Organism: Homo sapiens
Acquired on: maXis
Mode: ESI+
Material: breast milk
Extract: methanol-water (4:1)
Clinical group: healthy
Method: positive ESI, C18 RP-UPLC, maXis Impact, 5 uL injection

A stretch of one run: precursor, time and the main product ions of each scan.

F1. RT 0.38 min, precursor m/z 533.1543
strong (>30%): 191.038 272.063 281.070 353.090 362.096
medium (5-30%): 182.033 200.044 242.055 261.028 263.059 279.039 321.050 344.085 363.099

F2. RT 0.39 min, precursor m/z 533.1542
strong (>30%): 191.038 272.065 353.091 362.096
medium (5-30%): 182.034 200.044 261.028 263.059 279.038 281.070 321.049 344.085 363.096 381.070

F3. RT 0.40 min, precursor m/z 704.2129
strong (>30%): 362.096 365.105
medium (5-30%): 163.060 366.110
weak (<5%): 145.050 272.065 325.113 353.092 363.099

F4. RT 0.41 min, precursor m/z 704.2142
strong (>30%): 365.105
medium (5-30%): 163.060 353.093 362.097 366.110
weak (<5%): 145.050 272.066 325.113 363.098

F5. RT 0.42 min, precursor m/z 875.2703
strong (>30%): 362.097
medium (5-30%): 363.099 533.155
weak (<5%): 353.090 364.095 533.659 534.159

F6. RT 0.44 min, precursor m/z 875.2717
strong (>30%): 362.097
medium (5-30%): 363.100 533.153
weak (<5%): 353.091 364.093 533.657 534.154

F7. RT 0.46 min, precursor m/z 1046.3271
strong (>30%): 362.097 533.155
medium (5-30%): 363.097 365.106 533.657 534.157
weak (<5%): 163.060 325.114 343.124 704.212

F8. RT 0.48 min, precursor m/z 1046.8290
strong (>30%): 362.097 533.153
medium (5-30%): 325.112 363.099 365.104 533.657 534.159
weak (<5%): 163.058 326.118 343.121 366.112 534.658

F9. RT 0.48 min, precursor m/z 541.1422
strong (>30%): 277.000
medium (5-30%): 127.039 145.046 163.062 210.967 216.977 234.992 271.051 295.011 319.005 337.023 379.032 380.031 397.043

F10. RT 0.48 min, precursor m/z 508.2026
strong (>30%): 120.081 166.086
medium (5-30%): 121.083 149.059 167.089 365.104
weak (<5%): 103.053 107.048 131.050 145.049 163.060

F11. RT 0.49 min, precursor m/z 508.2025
strong (>30%): 120.080 166.086
medium (5-30%): 121.085 131.049 149.059 365.105
weak (<5%): 103.055 138.054 145.050 163.058 167.089

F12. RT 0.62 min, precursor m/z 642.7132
strong (>30%): 362.096
medium (5-30%): 182.038 191.037 200.042 263.056 272.059 279.039 281.069 321.049 353.092 363.094 365.102
weak (<5%): 323.077 386.087

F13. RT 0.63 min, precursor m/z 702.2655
strong (>30%): 163.060 362.097
medium (5-30%): 145.050 272.066 325.113 353.092 363.099 365.106
weak (<5%): 127.040 182.031 191.038 263.060 281.071 343.124

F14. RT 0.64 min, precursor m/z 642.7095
strong (>30%): 362.095
medium (5-30%): 251.063 261.025 263.057 272.062 274.091 281.071 301.101 321.052 337.024 344.084 353.090 363.105 365.107

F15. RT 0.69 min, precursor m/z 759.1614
strong (>30%): 261.028 321.047 435.056 483.103 603.148
medium (5-30%): 279.035 322.060 365.100 381.076 393.073 417.043 437.069 484.103 604.164

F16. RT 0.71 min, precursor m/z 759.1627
strong (>30%): 279.039 321.048 322.052 435.059 483.101 484.107 603.143
medium (5-30%): 261.037 417.044 436.062 437.051 440.105 441.105 604.155

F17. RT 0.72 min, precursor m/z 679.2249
strong (>30%): 365.106
medium (5-30%): 337.107 338.111 366.103 367.112 434.036
weak (<5%): 258.068 272.061 276.994 295.042 337.148 466.041 474.571 622.027

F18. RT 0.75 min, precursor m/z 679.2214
strong (>30%): 365.106
medium (5-30%): 337.105 366.110 367.110
weak (<5%): 111.040 232.997 261.030 304.103 350.019 394.359 397.048 431.353 444.054 634.074

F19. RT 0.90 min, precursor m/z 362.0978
strong (>30%): 102.013 110.013 145.054 150.997 163.076 170.994 182.033 191.039 200.041 201.008 207.013 219.019 279.038 347.100

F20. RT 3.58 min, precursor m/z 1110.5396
strong (>30%): 286.176
medium (5-30%): 183.151 191.109 204.086 211.145 287.179 961.504 981.450 985.979 1029.755 1039.006 1039.236 1039.512 1110.545

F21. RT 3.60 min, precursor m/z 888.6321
strong (>30%): 286.176
medium (5-30%): 120.080 129.102 183.149 184.149 189.122 191.119 211.143 219.112 240.137 287.180 348.150 676.335
weak (<5%): 212.147

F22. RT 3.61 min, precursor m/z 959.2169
strong (>30%): 183.148 286.176
medium (5-30%): 189.124 211.144 287.180 858.906
weak (<5%): 184.148 252.132 385.247 788.119 788.369 826.141 858.387 859.147

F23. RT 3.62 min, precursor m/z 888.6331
strong (>30%): 183.148 286.176
medium (5-30%): 120.089 121.084 129.104 184.153 189.092 189.119 191.114 211.142 219.115 287.184 369.176 885.895

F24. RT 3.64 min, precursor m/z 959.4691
strong (>30%): 286.176
medium (5-30%): 183.150 189.124 211.144 287.178 385.244 858.905
weak (<5%): 143.118 184.152 212.144 288.179 729.360 830.636 858.402

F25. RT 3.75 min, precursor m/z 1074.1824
strong (>30%): 286.175
medium (5-30%): 183.150 211.143 244.091 287.180 385.247 940.102 940.441
weak (<5%): 189.120 552.252 845.724 896.435 896.731 902.749

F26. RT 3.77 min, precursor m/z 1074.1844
strong (>30%): 286.175
medium (5-30%): 138.054 175.119 183.148 211.145 287.178 385.243 401.244 575.217 742.838 902.386 904.403 940.089 990.676

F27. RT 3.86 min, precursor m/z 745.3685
strong (>30%): 183.148 211.145 286.174 287.181
medium (5-30%): 175.069 185.055 189.122 199.068 203.064 212.142 288.185 355.044 416.135 686.841

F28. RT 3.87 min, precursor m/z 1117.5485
strong (>30%): 286.176
medium (5-30%): 183.146 204.086 211.146 287.184 333.070 355.045 385.245 775.854 850.371 868.900 974.460 974.964 1117.557

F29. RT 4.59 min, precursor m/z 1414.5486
strong (>30%): 183.148 185.164 211.143 213.159 310.212 354.179 395.304 423.297 552.315 1414.552
medium (5-30%): 226.120 453.243 1361.772 1362.005

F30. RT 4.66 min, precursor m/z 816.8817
strong (>30%): 183.149 197.127 198.124 211.142 217.136 226.119 248.160 268.166 340.186 453.245 776.469
medium (5-30%): 169.098 227.108 473.240

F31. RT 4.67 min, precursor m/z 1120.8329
strong (>30%): 183.149 226.119 268.164 340.159 340.184 453.242 473.239 566.327
medium (5-30%): 211.145 227.118 318.140 344.202 410.241 437.216

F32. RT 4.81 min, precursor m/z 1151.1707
strong (>30%): 211.142 217.132 226.118 245.129 268.164 410.238 453.248 473.237 566.330 584.310 584.809 677.391 776.465 889.546

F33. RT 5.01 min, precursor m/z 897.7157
strong (>30%): 183.148 211.145 226.118
medium (5-30%): 136.074 169.132 198.122 217.133 257.122 268.167 323.169 327.164 436.253 453.246 624.372

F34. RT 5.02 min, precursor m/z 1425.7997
strong (>30%): 183.149 211.143 226.119 436.255 511.288
medium (5-30%): 309.155 323.170 339.203 408.262 437.258 598.299 624.370 640.377 1059.609

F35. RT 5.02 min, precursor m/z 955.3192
strong (>30%): 183.149 226.118
medium (5-30%): 129.101 169.134 197.128 211.144 227.120 233.126 245.128 323.168 354.176 436.261 470.240 624.362

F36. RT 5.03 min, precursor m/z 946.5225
strong (>30%): 183.150 211.143 226.119
medium (5-30%): 198.124 217.136 233.131 245.129 323.171 339.203 340.185 354.174 410.238 436.249 624.372

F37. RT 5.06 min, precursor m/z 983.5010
strong (>30%): 183.148 211.144 226.118 436.256
medium (5-30%): 198.124 226.154 309.157 323.173 354.177 511.285 598.300 624.369 640.379 697.363

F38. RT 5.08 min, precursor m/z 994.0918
strong (>30%): 183.148 211.145 226.118 640.375
medium (5-30%): 101.072 169.131 198.123 323.170 327.167 339.202 354.177 436.254 511.290 624.365

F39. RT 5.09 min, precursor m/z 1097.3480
strong (>30%): 211.143 226.117
medium (5-30%): 169.132 183.152 197.128 198.122 227.124 323.172 354.176 436.255 448.223 624.369 663.414 697.367

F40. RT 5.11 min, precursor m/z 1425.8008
strong (>30%): 226.117 436.255 511.285
medium (5-30%): 183.148 211.145 309.155 323.171 327.167 339.200 440.247 470.241 624.371 862.469 1059.606

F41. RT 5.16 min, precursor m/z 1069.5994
strong (>30%): 183.147 211.145 226.119 436.254
medium (5-30%): 198.122 227.122 309.155 323.169 339.200 354.177 453.245 511.289 640.883 1059.606

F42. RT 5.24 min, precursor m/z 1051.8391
strong (>30%): 183.148 197.127 203.121 211.143 226.119 354.174 436.251 624.374
medium (5-30%): 155.117 323.173 327.166 511.283 697.376 873.550

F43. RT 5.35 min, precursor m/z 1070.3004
strong (>30%): 183.147 211.143 226.119 327.170
medium (5-30%): 286.140 323.165 354.177 425.253 436.255 454.243 624.375 697.370 718.425 862.464

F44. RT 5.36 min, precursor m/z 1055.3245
strong (>30%): 226.117
medium (5-30%): 183.151 198.122 203.122 211.146 226.153 227.117 327.162 354.174 396.229 436.268 511.287 598.308 697.371

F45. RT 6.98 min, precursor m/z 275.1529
strong (>30%): 275.153
medium (5-30%): 239.135 240.130 257.144
weak (<5%): 102.092 144.961 147.044 151.023 167.060 186.101 200.872 209.047 234.009 257.263

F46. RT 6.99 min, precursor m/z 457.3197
strong (>30%): 275.154 293.164
medium (5-30%): 239.133 257.142 276.155 294.164 311.174
weak (<5%): 143.005 240.136 258.143 276.280 277.186 278.184 399.066

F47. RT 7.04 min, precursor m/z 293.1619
strong (>30%): 275.152 293.164
medium (5-30%): 239.132 240.137 257.145 276.153
weak (<5%): 128.069 134.014 194.951 214.919 250.127 258.158 278.907 289.162

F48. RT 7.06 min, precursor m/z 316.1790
strong (>30%): 149.062 275.152 293.161
medium (5-30%): 105.033 115.008 150.063 157.052 174.987 239.128 253.046 257.140 276.153 294.165 310.148

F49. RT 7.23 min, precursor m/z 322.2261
strong (>30%): 131.002 149.011 167.024 223.055 303.183
medium (5-30%): 112.028 185.035 193.071 202.871 267.158 285.175 286.177 303.304 304.184

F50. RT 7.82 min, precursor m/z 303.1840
strong (>30%): 303.182
medium (5-30%): 71.951 97.074 104.062 179.009 197.061 220.884 231.095 244.114 258.875 267.161 268.165 285.173 286.180

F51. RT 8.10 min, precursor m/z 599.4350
strong (>30%): 337.205
medium (5-30%): 319.195 320.199 338.207 355.214
weak (<5%): 321.225 339.209 356.223

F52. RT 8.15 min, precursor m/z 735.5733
strong (>30%): 184.074 379.280
medium (5-30%): 380.287
weak (<5%): 140.042 140.069 185.076 274.098 377.151 381.291 382.284 509.269 604.541

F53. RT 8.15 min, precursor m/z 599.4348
strong (>30%): 319.196 337.206
medium (5-30%): 338.214 355.217
weak (<5%): 133.083 257.014 319.044 320.198 339.196 339.228 356.221 357.259 431.827 596.807

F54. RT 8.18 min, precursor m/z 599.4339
strong (>30%): 337.205
medium (5-30%): 319.195 338.208 355.213 356.222
weak (<5%): 109.099 111.079 193.057 273.122 319.348 320.196 339.227 360.224 484.772

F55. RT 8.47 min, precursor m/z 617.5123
strong (>30%): 477.996 540.009 617.516
medium (5-30%): 105.006 115.963 128.036 305.245 337.115 347.100 393.981 475.995 515.025 555.086 558.021

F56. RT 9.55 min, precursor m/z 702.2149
strong (>30%): 184.074 223.063 299.064 355.073 356.071 359.027
medium (5-30%): 225.043 281.053 285.009 301.064 339.288 357.070 371.103 429.093

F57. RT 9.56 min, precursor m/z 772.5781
strong (>30%): 184.073 630.551
medium (5-30%): 157.121 175.138 185.075 186.075 233.173 387.290 447.287 629.538 631.565 632.576 730.495 772.589

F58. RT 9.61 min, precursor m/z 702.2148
strong (>30%): 184.073 339.288 355.071 359.031
medium (5-30%): 223.063 225.040 285.010 299.064 337.272 340.289 356.071 356.106 357.062 371.107

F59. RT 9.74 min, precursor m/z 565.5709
strong (>30%): 282.281 283.283 310.309
medium (5-30%): 281.299 299.304 300.310 309.327 311.313 327.339
weak (<5%): 173.134 282.336 309.030 328.346 346.053

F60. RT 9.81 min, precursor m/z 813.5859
strong (>30%): 184.074 447.288
medium (5-30%): 117.090 185.072 231.164 233.176 329.183 387.236 389.251 448.306 505.348 563.371 621.424 679.455

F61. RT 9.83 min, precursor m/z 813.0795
strong (>30%): 184.074
medium (5-30%): 117.091 185.076 193.147 331.208 389.247 447.299 503.334 563.367 621.418 679.476 737.486 738.500 795.535

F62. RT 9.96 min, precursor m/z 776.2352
strong (>30%): 223.064 299.060 355.072 359.028 371.100
medium (5-30%): 225.042 281.053 285.010 300.067 341.017 356.073 357.069 373.080 429.089

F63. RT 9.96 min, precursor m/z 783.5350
strong (>30%): 184.073
medium (5-30%): 175.132 185.077 359.063 417.247 475.293 533.333 591.384 765.484
weak (<5%): 117.092 358.067 392.301 649.416 781.191

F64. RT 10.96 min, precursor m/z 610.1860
strong (>30%): 239.096 285.010 299.062 355.071
medium (5-30%): 167.055 221.088 240.097 266.999 268.974 303.024 356.074 357.066 373.078 418.996

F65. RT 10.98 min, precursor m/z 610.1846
strong (>30%): 239.093 285.010 299.062 355.068 356.071
medium (5-30%): 149.045 266.998 281.050 286.009 303.023 326.964 357.069 400.989 420.991

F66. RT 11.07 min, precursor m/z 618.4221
strong (>30%): 247.204 393.972 447.254 455.987 477.988 540.008 558.026 618.427
medium (5-30%): 105.986 117.093 213.127 309.955 413.980 537.999
